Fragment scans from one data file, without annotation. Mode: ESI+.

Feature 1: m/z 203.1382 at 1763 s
58.0664: 765
58.0903: 50
62.0607: 999
101.1152: 142

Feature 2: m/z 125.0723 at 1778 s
42.0337: 999
43.0176: 496
81.0309: 249
84.0450: 450
125.0704: 910

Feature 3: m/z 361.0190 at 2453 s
45.0457: 250
317.0266: 119
361.0175: 999

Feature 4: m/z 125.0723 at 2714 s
42.0341: 509
58.0645: 249
84.0448: 999
84.0859: 27
125.0695: 483

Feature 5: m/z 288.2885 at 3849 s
106.0848: 76
183.1747: 172
270.2755: 146
288.2878: 999

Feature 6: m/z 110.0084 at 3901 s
68.9826: 999
82.0145: 243

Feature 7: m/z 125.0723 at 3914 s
42.0341: 999
82.0643: 255
84.0439: 630
84.0623: 221
125.0713: 155

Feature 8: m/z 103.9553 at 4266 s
58.0659: 645
71.0712: 43
77.0123: 999

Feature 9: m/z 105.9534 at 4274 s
45.1621: 133
58.0646: 999
58.0870: 59

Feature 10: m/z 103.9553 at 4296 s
45.0581: 346
58.0658: 59
60.0797: 999
72.0807: 395

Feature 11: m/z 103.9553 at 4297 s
45.0336: 126
60.0817: 999
77.0108: 425
77.0384: 17

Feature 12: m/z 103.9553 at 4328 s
58.0650: 999
60.4657: 43
78.0473: 697

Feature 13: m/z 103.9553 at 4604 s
56.0492: 432
60.0819: 999
77.0120: 574

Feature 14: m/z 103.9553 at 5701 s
45.0342: 999
45.0711: 27
58.0659: 204
62.9285: 692

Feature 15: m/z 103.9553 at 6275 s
45.0342: 999
52.0303: 226
72.0813: 758

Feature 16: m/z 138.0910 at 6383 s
69.0695: 146
95.0745: 34
121.0872: 738
121.1373: 15
138.0894: 999

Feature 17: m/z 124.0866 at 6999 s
42.0349: 999
83.0607: 359
96.0891: 116
124.0853: 656

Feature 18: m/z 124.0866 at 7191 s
42.0336: 629
83.0608: 752
107.0586: 248
124.0852: 999

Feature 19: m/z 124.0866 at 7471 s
42.0352: 736
42.0605: 20
80.0470: 67
83.0612: 414
124.0870: 999

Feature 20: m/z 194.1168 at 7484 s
58.0667: 999
59.0726: 282
135.0450: 908
135.1032: 13
194.1160: 737

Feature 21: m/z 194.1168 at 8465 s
58.0657: 183
107.0838: 223
135.0421: 999
194.1175: 539

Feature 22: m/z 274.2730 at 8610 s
43.0549: 240
57.0693: 61
73.0285: 163
120.1175: 13
274.2701: 999

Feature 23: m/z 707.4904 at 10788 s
45.0445: 999
45.0709: 34
57.0317: 11
341.2049: 56
543.7776: 33
607.3940: 20
664.4480: 146
681.4127: 21
707.4886: 217

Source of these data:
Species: Homo sapiens
MS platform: 6545 Q-TOF LC/MS
Study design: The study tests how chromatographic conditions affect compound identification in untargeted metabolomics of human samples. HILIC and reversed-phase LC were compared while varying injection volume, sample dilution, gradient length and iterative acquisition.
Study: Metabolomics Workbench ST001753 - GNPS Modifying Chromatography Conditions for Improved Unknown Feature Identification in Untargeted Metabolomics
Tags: GNPS
